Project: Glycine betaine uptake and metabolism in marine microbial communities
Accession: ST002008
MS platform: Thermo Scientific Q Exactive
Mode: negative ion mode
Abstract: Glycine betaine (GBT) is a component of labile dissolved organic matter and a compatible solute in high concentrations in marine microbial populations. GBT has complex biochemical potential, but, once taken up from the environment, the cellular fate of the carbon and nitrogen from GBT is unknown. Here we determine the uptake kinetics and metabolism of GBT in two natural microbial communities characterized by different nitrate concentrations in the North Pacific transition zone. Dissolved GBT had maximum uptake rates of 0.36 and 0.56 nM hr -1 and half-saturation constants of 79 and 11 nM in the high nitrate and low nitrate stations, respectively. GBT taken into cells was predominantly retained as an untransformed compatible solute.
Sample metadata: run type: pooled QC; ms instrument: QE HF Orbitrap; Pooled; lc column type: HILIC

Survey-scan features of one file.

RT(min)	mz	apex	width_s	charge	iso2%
12.79	116.933	1.3e5	26	-	-
12.79	92.049	8.9e4	7	-	-
12.80	148.051	4.3e5	7	-	-
12.80	112.998	1.1e5	13	-	-
12.82	61.005	1.6e5	12	-	-
12.84	228.019	1.7e5	6	-	-
12.84	166.957	1.1e5	18	-	-
12.85	65.013	5.0e5	7	-	-
12.85	181.014	1.6e5	13	-	-
12.87	213.074	1.4e5	10	-	-
12.88	314.882	1.3e5	6	-	-
12.90	61.027	3.3e5	30	-	-
12.90	61.010	1.6e5	7	-	-
12.90	88.003	1.3e5	15	-	-
12.91	162.959	2.4e5	94	-	-
12.91	214.080	2.0e5	22	-	-
12.93	111.055	2.9e5	12	-	-
12.93	102.055	1.2e5	7	-	-
12.93	237.125	1.1e5	7	-	-
12.93	171.138	1.1e5	13	-	-
12.95	159.067	3.3e5	17	-	-
12.95	162.067	2.4e5	24	-	-
12.95	294.878	1.0e5	7	-	-
12.96	103.003	4.4e5	15	-	-
12.96	173.083	1.9e5	24	-	-
12.98	135.944	5.0e5	41	-	-
12.98	280.906	3.8e5	16	-	-
12.98	103.998	3.4e5	50	-	-
12.98	114.935	2.4e5	52	-	-
12.99	60.974	1.7e5	20	-	-
12.99	297.886	1.3e5	13	-	-
12.99	249.970	1.2e5	18	-	-
12.99	146.035	1.1e5	7	-	-
13.01	171.067	4.1e5	18	-	-
13.01	186.078	3.2e5	10	-	-
13.01	101.060	2.7e5	37	-	-
13.01	214.933	2.2e5	63	-	-
13.01	198.078	2.1e5	10	-	-
13.01	138.019	1.0e5	8	-	-
13.01	133.040	9.5e4	7	-	-
13.03	157.015	4.7e5	25	-	-
13.03	60.957	3.3e5	17	-	-
13.03	228.018	1.8e5	12	-	-
13.03	227.916	1.3e5	13	-	-
13.03	92.049	1.1e5	8	-	-
13.04	120.056	6.1e5	10	-	-
13.04	118.040	4.8e5	10	-	-
13.04	140.965	4.4e5	96	-	-
13.04	147.067	2.6e5	14	-	-
13.04	161.046	1.9e5	14	-	-
13.04	202.073	1.8e5	23	-	-
13.04	253.903	1.6e5	14	-	-
13.04	210.078	1.6e5	8	-	-
13.04	96.008	1.3e5	6	-	-
13.04	114.019	1.3e5	10	-	-
13.04	314.881	1.2e5	5	-	-
13.04	415.146	1.1e5	8	-	-
13.06	89.023	1.1e5	12	-	-
13.07	115.003	1.9e5	18	-	-
13.07	80.916	1.2e5	12	-	-
13.09	272.925	1.9e5	34	-	-
13.09	164.939	1.1e5	9	-	-
13.10	82.029	5.4e5	15	-	-
13.10	124.051	3.5e5	8	-	-
13.10	190.073	1.6e5	15	-	-
13.12	174.941	1.0e5	7	-	-
13.14	247.912	1.8e5	32	-	-
13.14	312.902	1.3e5	55	-	-
13.15	146.072	1.9e5	21	-	-
13.15	339.871	1.3e5	11	-	-
13.15	165.078	1.0e5	12	-	-
13.17	156.942	5.8e5	98	-	-
13.17	289.897	2.2e5	28	-	-
13.17	236.915	1.8e5	17	-	-
13.17	253.903	1.6e5	17	-	-
13.17	297.886	1.2e5	6	-	-
13.18	136.051	5.4e5	11	-	-
13.18	121.051	4.3e5	13	-	-
13.18	256.237	1.5e5	39	-	-
13.20	68.013	5.7e5	8	-	-
13.20	65.997	2.6e5	7	-	-
13.20	215.074	2.4e5	20	-	-
13.20	61.010	1.7e5	7	-	-
13.20	294.877	1.4e5	9	-	-
13.21	81.045	3.6e5	11	-	-
13.21	111.055	2.7e5	10	-	-
13.21	116.933	1.2e5	8	-	-
13.23	314.882	1.4e5	7	-	-
13.23	322.863	1.4e5	8	-	-
13.25	213.089	1.1e5	7	-	-
13.25	225.089	1.1e5	6	-	-
13.26	66.009	5.9e5	7	-	-
13.26	92.024	5.9e5	10	-	-
13.26	148.051	5.9e5	10	-	-
13.26	134.035	5.1e5	10	-	-
13.26	157.051	4.8e5	25	-	-
13.26	107.024	4.0e5	10	-	-
13.26	122.035	3.9e5	11	-	-
13.26	95.024	3.5e5	17	-	-
13.26	246.930	3.4e5	64	-	-
13.26	110.035	2.8e5	10	-	-
13.26	93.008	2.6e5	7	-	-
13.26	189.078	2.3e5	12	-	-
13.26	99.019	2.2e5	7	-	-
13.26	108.019	2.1e5	12	-	-
13.26	187.062	2.0e5	8	-	-
13.26	160.051	1.9e5	9	-	-
13.26	149.046	1.8e5	18	-	-
13.26	125.035	1.8e5	15	-	-
13.26	111.019	1.8e5	13	-	-
13.26	134.072	1.8e5	8	-	-
13.26	96.008	1.7e5	20	-	-
13.26	96.056	1.4e5	18	-	-
13.26	304.921	1.3e5	24	-	-
13.26	118.008	1.0e5	7	-	-
13.28	180.958	5.8e5	67	-	-
13.28	60.966	2.7e5	7	-	-
13.28	262.908	2.3e5	51	-	-
13.28	206.952	1.7e5	87	-	-
13.28	112.998	1.6e5	39	-	-
13.28	88.003	1.0e5	9	-	-
13.29	131.035	4.9e5	8	-	-
13.29	130.040	3.5e5	12	-	-
13.29	133.051	3.4e5	10	-	-
13.29	175.062	3.2e5	7	-	-
13.29	124.051	3.1e5	11	-	-
13.29	177.078	2.0e5	23	-	-
13.29	210.059	1.8e5	41	-	-
13.29	97.040	1.7e5	5	-	-
13.29	171.138	1.5e5	16	-	-
13.29	184.007	1.2e5	8	-	-
13.31	61.010	2.2e5	7	-	-
13.31	297.886	1.9e5	10	-	-
13.31	166.957	1.1e5	7	-	-
13.32	188.954	2.8e5	36	-	-
13.32	188.939	1.8e5	61	-	-
13.32	141.001	1.1e5	8	-	-
13.34	286.889	1.9e5	49	-	-
13.34	249.971	1.3e5	4	-	-
13.36	60.980	4.4e5	12	-	-
13.36	112.985	1.7e5	49	-	-
13.37	346.877	1.9e5	57	-	-
13.39	122.967	2.1e5	48	-	-
13.40	61.002	6.0e5	8	-	-
13.40	148.961	4.1e5	56	-	-
13.40	172.976	2.0e5	38	-	-
13.40	211.918	1.4e5	32	-	-
13.42	61.027	3.4e5	54	-	-
13.42	256.891	2.1e5	33	-	-
13.42	228.013	2.1e5	32	-	-
13.42	89.023	1.1e5	9	-	-
13.43	60.967	3.6e5	16	-	-
13.43	132.983	3.0e5	73	-	-
13.43	265.910	1.8e5	8	-	-
13.43	116.933	1.2e5	9	-	-
13.45	60.979	2.9e5	48	-	-
13.46	97.040	9.0e4	7	-	-
13.51	228.932	2.0e5	71	-	-
13.51	184.007	1.3e5	10	-	-
13.53	199.170	8.0e4	5	-	-
13.54	61.002	4.7e5	6	-	-
13.54	88.003	1.4e5	11	-	-
13.56	125.899	1.3e5	35	-	-
13.56	171.139	1.2e5	4	-	-
13.57	163.062	4.9e5	4	-	-
13.57	149.046	1.8e5	7	-	-
13.59	228.015	2.0e5	35	-	-
13.61	304.921	1.3e5	7	-	-
13.64	253.903	1.6e5	23	-	-
13.64	108.019	1.6e5	7	-	-
13.64	146.024	1.1e5	7	-	-
13.64	322.863	7.4e4	7	-	-
13.67	171.991	4.3e5	10	-	-
13.67	173.046	1.3e5	17	-	-
13.68	114.935	2.3e5	42	-	-
13.68	238.949	2.2e5	65	-	-
13.68	166.957	1.1e5	8	-	-
13.70	256.911	2.5e5	16	-	-
13.72	116.928	4.2e5	73	-	-
13.72	61.009	1.9e5	10	-	-
13.72	96.959	1.8e5	15	-	-
13.72	328.880	1.6e5	19	-	-
13.72	112.985	1.4e5	8	-	-
13.76	136.051	5.2e5	7	-	-
13.76	65.013	5.2e5	6	-	-
13.76	148.051	5.0e5	11	-	-
13.76	92.024	4.9e5	6	-	-
13.76	68.013	4.7e5	7	-	-
13.76	120.056	4.3e5	21	-	-
13.76	82.029	3.8e5	7	-	-
13.76	134.035	3.8e5	11	-	-
13.76	123.055	3.5e5	6	-	-
13.76	122.035	3.3e5	4	-	-
13.76	186.078	3.1e5	17	-	-
13.76	110.035	2.5e5	8	-	-
13.76	95.024	2.5e5	20	-	-
13.76	177.078	2.4e5	5	-	-
13.76	149.046	2.4e5	11	-	-
13.76	147.067	2.3e5	9	-	-
13.76	189.078	2.3e5	11	-	-
13.76	111.055	2.2e5	15	-	-
13.76	99.019	2.2e5	6	-	-
13.76	108.019	2.1e5	4	-	-
13.76	187.062	2.0e5	8	-	-
13.76	198.078	1.8e5	30	-	-
13.76	93.008	1.6e5	8	-	-
13.76	184.007	1.4e5	12	-	-
13.76	117.018	1.4e5	47	-	-
13.76	294.878	1.2e5	9	-	-
13.76	264.900	1.2e5	15	-	-
13.78	244.904	2.5e5	31	-	-
13.78	114.019	1.2e5	7	-	-
13.79	94.992	3.7e5	79	-	-
13.79	60.967	3.5e5	6	-	-
13.79	149.008	2.0e5	22	-	-
13.79	223.925	1.4e5	6	-	-
13.79	118.008	1.1e5	12	-	-
13.81	160.051	9.7e4	7	-	-
13.82	61.037	1.4e5	8	-	-
13.82	348.870	1.4e5	9	-	-
13.84	61.027	3.6e5	29	-	-
13.84	118.040	3.2e5	9	-	-
13.84	144.056	1.4e5	12	-	-
13.84	190.918	1.3e5	18	-	-
13.84	121.040	1.2e5	9	-	-
13.84	133.013	1.1e5	13	-	-
13.86	202.073	1.3e5	8	-	-
13.87	74.024	1.8e5	40	-	-
13.87	210.059	1.4e5	10	-	-
13.87	116.933	1.2e5	5	-	-
13.89	367.036	3.2e5	13	-	-
13.89	192.910	2.1e5	10	-	-
13.90	199.170	1.0e5	13	-	-
13.92	129.091	1.1e5	7	-	-
13.93	158.934	2.1e5	8	-	-
13.93	224.907	1.7e5	8	-	-
13.93	258.882	1.4e5	7	-	-
13.93	242.905	1.4e5	7	-	-
13.95	60.974	1.7e5	18	-	-
13.97	130.040	3.0e5	16	-	-
13.97	176.932	2.7e5	8	-	-
13.97	60.978	2.0e5	9	-	-
13.97	162.067	1.9e5	35	-	-
13.97	85.028	1.2e5	10	-	-
14.00	238.879	1.6e5	7	-	-
14.01	238.945	4.4e5	4	-	-
14.01	142.972	3.8e5	4	-	-
14.01	138.970	3.2e5	5	-	-
14.03	336.859	2.7e5	5	-	-
14.03	434.814	2.2e5	4	-	-
14.03	112.985	1.6e5	13	-	-
14.04	138.019	1.4e5	23	-	-
14.06	205.160	4.2e5	28	-	-
14.06	60.957	3.4e5	24	-	-
14.09	157.051	5.8e5	11	-	-
14.09	60.966	4.7e5	18	-	-
14.09	61.036	3.4e5	14	-	-
14.09	137.940	3.4e5	26	-	-
14.11	218.905	3.9e5	18	-	-
14.11	96.908	3.0e5	5	-	-
14.11	97.029	2.8e5	15	-	-
14.11	218.894	1.7e5	5	-	-
14.12	314.877	5.2e5	19	-	-
14.12	92.024	4.9e5	7	-	-
14.12	120.056	4.5e5	9	-	-
14.12	82.040	4.5e5	5	-	-
14.12	100.959	4.1e5	11	-	-
14.12	60.947	3.5e5	17	-	-
14.12	95.951	3.3e5	15	-	-
14.12	81.952	2.9e5	9	-	-
14.12	84.008	2.6e5	10	-	-
14.12	61.010	2.5e5	20	-	-
14.14	118.040	5.6e5	9	-	-
14.14	82.029	4.8e5	6	-	-
14.14	163.062	4.7e5	6	-	-
14.14	148.051	4.4e5	9	-	-
14.14	134.035	4.4e5	5	-	-
14.14	124.051	3.7e5	7	-	-
14.14	136.051	3.2e5	6	-	-
14.14	189.078	2.4e5	11	-	-
14.14	174.937	2.4e5	8	-	-
14.14	60.973	1.9e5	19	-	-
14.15	198.927	2.3e5	13	-	-
14.17	198.919	3.4e5	10	-	-
14.17	115.039	2.9e5	25	-	-
14.17	87.044	2.5e5	29	-	-
14.19	213.073	2.9e5	15	-	-
14.19	91.021	2.8e5	41	-	-
14.19	97.965	2.5e5	6	-	-
14.20	232.874	6.7e5	19	-	-
14.22	228.011	3.6e5	21	-	-
14.22	101.060	2.4e5	20	-	-
14.22	332.838	2.4e5	13	-	-
14.23	96.909	4.2e5	7	-	-
14.23	98.966	3.5e5	16	-	-
14.23	210.059	1.5e5	19	-	-
14.25	74.024	2.3e5	10	-	-
14.25	97.047	2.1e5	6	-	-
14.33	88.003	2.1e5	20	-	-
14.36	60.870	6.7e5	7	-	-
14.36	450.792	2.6e5	9	-	-
14.36	184.007	1.2e5	17	-	-
14.38	60.980	4.0e5	13	-	-
14.38	60.957	2.7e5	9	-	-
14.38	61.005	2.0e5	22	-	-
14.41	434.814	2.7e5	14	-	-
14.42	336.859	3.3e5	13	-	-
14.44	60.957	3.6e5	68	-	-
14.44	259.840	1.3e5	5	-	-
14.46	337.907	5.2e5	29	-	-
14.46	96.969	4.1e5	4	-	-
14.46	196.885	2.6e5	9	-	-
14.46	111.055	2.5e5	10	-	-
14.46	110.035	2.4e5	13	-	-
14.46	339.905	2.3e5	33	-	-
14.46	238.879	1.7e5	11	-	-
14.46	149.008	1.4e5	9	-	-
14.47	210.908	1.1e5	8	-	-
14.50	158.934	2.4e5	15	-	-
14.50	228.012	1.9e5	35	-	-
14.50	254.857	1.3e5	7	-	-
14.50	237.125	1.0e5	8	-	-
14.52	145.051	6.4e5	6	-	-
14.52	91.029	6.3e5	9	-	-
14.52	136.051	3.6e5	10	-	-
14.52	131.035	3.5e5	8	-	-
14.52	82.040	3.0e5	9	-	-
14.52	134.035	2.9e5	12	-	-
14.52	150.067	2.9e5	14	-	-
14.52	130.040	2.7e5	10	-	-
14.52	186.078	2.3e5	10	-	-
14.52	157.051	2.3e5	9	-	-
14.52	107.024	2.3e5	11	-	-
14.52	147.067	2.1e5	5	-	-
14.52	133.051	1.7e5	13	-	-
14.52	161.046	1.0e5	6	-	-
14.54	176.932	2.3e5	18	-	-
14.55	192.910	1.8e5	19	-	-
14.55	348.870	1.1e5	14	-	-
14.57	105.045	2.3e5	13	-	-
14.57	258.882	1.3e5	14	-	-
14.57	189.040	1.3e5	7	-	-
14.57	80.011	1.3e5	12	-	-
14.60	98.966	1.7e5	66	-	-
14.62	199.170	1.4e5	17	-	-
14.65	61.998	2.0e5	16	-	-
14.66	242.905	1.5e5	25	-	-
14.68	114.935	2.2e5	24	-	-
14.73	175.024	1.7e5	8	-	-
14.73	227.916	8.5e4	12	-	-
14.75	138.019	1.2e5	18	-	-
14.75	103.003	1.1e5	6	-	-
14.76	149.008	7.6e4	7	-	-
14.78	129.091	1.2e5	13	-	-
14.78	173.046	9.5e4	9	-	-
14.81	188.939	1.5e5	70	-	-
14.81	61.010	1.5e5	28	-	-
14.81	152.046	1.1e5	10	-	-
14.83	214.080	1.9e5	14	-	-
14.83	146.035	9.2e4	6	-	-
14.84	100.985	2.7e5	32	-	-
14.86	346.875	1.0e5	19	-	-
14.88	131.035	6.1e5	6	-	-
14.88	148.051	6.0e5	8	-	-
14.88	121.051	5.5e5	6	-	-
14.88	171.067	4.9e5	8	-	-
14.88	130.040	4.3e5	9	-	-
14.88	122.035	4.1e5	12	-	-
14.88	172.062	2.4e5	7	-	-
14.88	108.019	2.3e5	10	-	-
14.88	198.078	2.1e5	19	-	-
14.88	160.051	1.8e5	10	-	-
14.88	125.035	1.6e5	10	-	-
14.88	146.072	1.5e5	15	-	-
14.88	99.019	1.5e5	10	-	-
14.88	137.035	1.5e5	13	-	-
14.88	144.056	1.5e5	8	-	-
14.88	216.089	1.4e5	12	-	-
14.88	116.024	1.0e5	13	-	-
14.89	163.062	4.6e5	7	-	-
14.89	61.017	4.1e5	5	-	-
14.89	92.024	3.8e5	8	-	-
14.89	159.067	2.6e5	8	-	-
14.89	95.024	2.1e5	45	-	-
14.89	190.073	2.0e5	11	-	-
14.89	110.035	2.0e5	15	-	-
14.89	187.062	1.2e5	19	-	-
14.89	118.008	1.1e5	16	-	-
14.89	161.046	1.0e5	8	-	-
14.91	65.013	4.2e5	11	-	-
14.91	66.009	3.4e5	10	-	-
14.91	213.074	1.7e5	10	-	-
14.91	149.046	1.5e5	13	-	-
14.91	90.009	1.5e5	15	-	-
14.92	247.912	1.3e5	17	-	-
14.94	135.944	4.5e5	38	-	-
14.94	140.965	3.2e5	23	-	-
14.94	328.880	1.2e5	14	-	-
14.94	112.998	1.0e5	8	-	-
14.94	103.003	9.1e4	8	-	-
